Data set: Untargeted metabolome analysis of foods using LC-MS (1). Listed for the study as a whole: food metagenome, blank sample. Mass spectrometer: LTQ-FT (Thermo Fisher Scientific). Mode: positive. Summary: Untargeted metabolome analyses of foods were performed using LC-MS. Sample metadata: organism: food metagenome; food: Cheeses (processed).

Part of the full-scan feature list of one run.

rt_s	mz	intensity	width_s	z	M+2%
6202	981.865	2.3e4	27	-	-
6202	561.193	1.8e4	88	-	-
6202	895.774	1.8e4	43	-	-
6202	828.711	1.8e4	21	-	-
6206	720.526	4.1e4	19	-	-
6209	466.411	2.9e4	24	-	-
6209	452.396	2.4e4	27	1	-
6209	457.351	2.2e4	24	-	-
6209	728.365	2.1e4	16	-	-
6211	821.705	4.6e4	164	-	-
6211	769.680	3.9e4	154	-	-
6211	560.417	2.6e4	43	1	-
6211	881.769	1.8e4	76	-	-
6214	864.736	2.4e4	22	-	-
6214	878.750	1.9e4	89	-	-
6215	742.660	5.1e4	123	-	-
6215	502.410	3.6e4	33	-	-
6215	894.772	3.0e4	80	-	-
6215	760.617	2.0e4	165	-	-
6215	493.351	1.8e4	50	-	-
6217	686.541	3.4e4	23	-	-
6217	962.232	1.8e4	50	-	-
6219	812.638	2.1e4	150	-	-
6219	700.558	1.8e4	62	-	-
6223	842.688	2.4e4	60	-	-
6223	920.792	2.2e4	22	-	-
6226	868.765	3.2e4	151	-	-
6226	774.599	2.0e4	17	-	-
6226	488.394	1.9e4	43	-	-
6230	693.585	1.1e5	17	1	16
6230	544.386	3.2e4	15	-	-
6230	643.574	2.6e4	55	-	-
6230	895.784	1.8e4	71	-	-
6233	642.516	5.2e4	28	-	-
6233	848.733	3.8e4	141	-	-
6233	632.478	3.0e4	20	-	-
6233	422.385	2.9e4	26	-	-
6235	495.276	3.4e4	19	-	-
6235	743.665	2.6e4	144	-	-
6238	586.432	4.2e4	15	1	-
6238	838.743	2.3e4	144	-	-
6238	847.727	2.1e4	114	-	-
6238	897.769	1.9e4	15	-	-
6238	804.614	1.8e4	19	-	-
6240	758.668	2.2e4	62	-	-
6240	572.416	2.1e4	19	-	-
6240	1301.083	1.7e4	13	-	-
6243	430.333	1.8e4	14	-	-
6243	867.770	1.8e4	49	-	-
6245	667.569	2.5e5	20	1	13
6245	979.863	3.9e4	18	1	-
6245	765.523	1.9e4	101	1	-
6248	922.791	1.9e4	78	-	-
6251	612.507	2.5e4	29	-	-
6251	588.449	1.8e4	20	-	-
6255	798.720	9.0e4	126	-	-
6255	598.490	5.2e4	46	1	-
6255	686.542	2.9e4	16	-	-
6255	882.772	2.7e4	39	-	-
6255	832.617	1.8e4	12	-	-
6258	770.691	1.3e5	137	1	-
6258	824.735	9.0e4	123	1	-
6258	738.505	2.3e4	115	-	-
6258	886.720	2.3e4	114	-	-
6258	892.767	2.1e4	151	-	-
6258	870.769	2.0e4	12	-	-
6260	906.770	2.2e4	105	1	-
6260	703.534	1.9e4	106	-	-
6264	528.425	3.1e4	48	-	-
6264	519.369	2.0e4	45	-	-
6267	693.586	9.3e4	21	1	-
6267	628.500	3.1e4	18	-	-
6267	544.421	2.5e4	48	-	-
6269	797.710	1.4e5	123	-	-
6269	866.753	3.3e4	144	1	-
6269	849.737	2.9e4	105	-	-
6269	842.681	2.4e4	83	1	-
6271	584.474	3.3e4	17	1	-
6271	850.745	3.2e4	121	1	86
6273	820.706	6.5e4	167	-	-
6273	696.616	5.9e4	148	-	-
6273	730.537	3.9e4	51	1	-
6273	894.778	3.3e4	74	-	-
6273	812.732	2.9e4	142	-	-
6273	764.521	2.9e4	94	-	-
6273	568.478	2.7e4	38	1	-
6273	722.631	1.7e4	110	-	-
6276	796.705	2.6e5	137	-	-
6276	554.464	6.4e4	28	1	-
6276	799.730	3.2e4	112	-	-
6276	772.700	1.8e4	64	-	-
6279	822.719	1.2e5	133	1	-
6279	256.264	4.2e4	19	-	-
6279	540.449	3.2e4	15	-	-
6279	857.676	2.6e4	144	-	-
6279	616.483	2.2e4	23	-	-
6281	794.689	1.1e5	164	1	-
6281	813.657	9.8e4	139	1	-
6281	768.675	8.7e4	167	-	-
6281	815.674	8.2e4	144	1	29
6281	836.730	7.5e4	164	-	-
6281	861.726	4.5e4	161	1	-
6281	786.636	4.2e4	220	-	-
6281	885.713	3.4e4	154	-	-
6281	803.617	3.3e4	81	-	-
6281	887.735	3.3e4	129	1	-
6281	809.546	2.2e4	39	-	-
6281	483.334	2.0e4	27	-	-
6281	831.668	1.9e4	111	-	-
6286	787.644	2.1e5	161	1	-
6286	761.629	9.4e4	209	1	-
6286	653.574	5.4e4	24	1	-
6286	643.589	4.7e4	24	-	-
6286	859.705	4.7e4	157	-	-
6286	568.549	4.5e4	20	1	-
6286	613.813	2.9e4	64	-	-
6286	1300.091	2.8e4	45	-	-
6286	570.436	2.6e4	24	-	-
6286	1327.118	2.6e4	123	-	-
6286	867.769	2.2e4	18	-	-
6286	750.202	2.1e4	21	-	-
6286	839.635	1.9e4	139	-	-
6286	677.490	1.8e4	29	-	-
6286	801.666	1.7e4	50	-	-
6290	937.864	1.2e5	23	1	35
6290	666.605	7.0e4	21	1	-
6290	709.614	6.2e4	167	-	-
6290	510.437	5.4e4	24	1	-
6290	697.618	2.9e4	142	-	-
6290	843.093	2.9e4	73	-	-
6290	1251.163	2.8e4	14	-	-
6290	699.595	2.4e4	19	-	-
6290	521.383	1.9e4	31	-	-
6290	897.781	1.8e4	45	-	-
6290	855.765	1.7e4	64	-	-
6293	782.688	4.0e5	195	1	-
6293	808.704	2.0e5	187	1	-
6293	810.719	1.8e5	183	1	-
6293	881.827	1.3e5	14	-	-
6293	780.672	1.1e5	251	-	-
6293	806.690	7.5e4	195	-	-
6293	710.630	7.0e4	164	1	-
6293	864.824	5.3e4	14	-	-
6293	648.630	4.8e4	36	1	-
6293	759.612	4.7e4	220	1	-
6293	837.738	4.5e4	164	-	-
6293	883.819	4.1e4	21	-	-
6293	466.411	3.5e4	19	-	-
6293	733.598	3.5e4	255	-	-
6293	407.315	3.2e4	20	-	-
6293	681.587	3.1e4	21	-	-
6293	698.587	2.9e4	21	-	-
6293	987.838	2.5e4	14	-	-
6293	672.572	2.2e4	31	-	-
6293	726.623	2.2e4	21	-	-
6293	712.608	2.1e4	73	-	-
6293	556.426	1.9e4	20	-	-
6293	714.561	1.9e4	21	-	-
6296	282.279	1.2e6	14	1	-
6296	594.565	6.2e5	14	1	-
6296	682.599	3.0e5	30	1	-
6296	656.584	2.3e5	25	1	10
6296	756.674	1.9e5	260	-	-
6296	719.601	1.7e5	18	-	-
6296	661.539	9.2e4	29	1	-
6296	650.646	8.7e4	175	1	-
6296	708.615	8.2e4	27	-	-
6296	826.717	7.7e4	161	-	-
6296	1054.826	7.3e4	14	1	46
6296	687.550	7.0e4	98	1	-
6296	684.616	6.7e4	67	1	-
6296	670.603	5.8e4	151	1	-
6296	1028.810	5.4e4	25	1	-
6296	611.616	4.4e4	24	-	-
6296	724.604	4.0e4	14	-	-
6296	880.756	3.7e4	144	-	-
6296	625.634	2.8e4	31	-	-
6296	515.391	2.8e4	14	-	-
6296	629.195	2.5e4	14	-	-
6300	593.277	5.3e5	13	-	-
6304	964.828	2.9e4	55	-	-
6310	562.071	4.1e4	40	-	-
6310	516.970	3.2e4	53	-	-
6310	1120.605	3.1e4	40	-	-
6310	964.817	3.1e4	47	-	-
6310	561.193	3.1e4	42	-	-
6310	1127.634	2.8e4	36	-	-
6310	959.671	2.6e4	36	-	-
6310	518.836	1.8e4	46	-	-
6313	182.985	2.0e5	17	-	-
6313	303.883	1.8e5	12	-	-
6313	520.736	1.0e5	17	-	-
6313	370.834	7.8e4	12	-	-
6313	614.738	4.1e4	36	-	-
6313	962.235	3.6e4	46	-	-
6313	521.287	2.9e4	12	-	-
6317	284.910	2.3e4	25	-	-
6317	750.196	2.3e4	20	-	-
6317	282.910	1.9e4	13	-	-
6317	258.886	1.8e4	18	-	-
6326	453.784	4.5e4	30	-	-
6326	596.637	3.0e4	26	-	-
6326	411.242	2.7e4	23	-	-
6326	324.206	1.8e4	56	-	-
6326	479.710	1.8e4	41	-	-
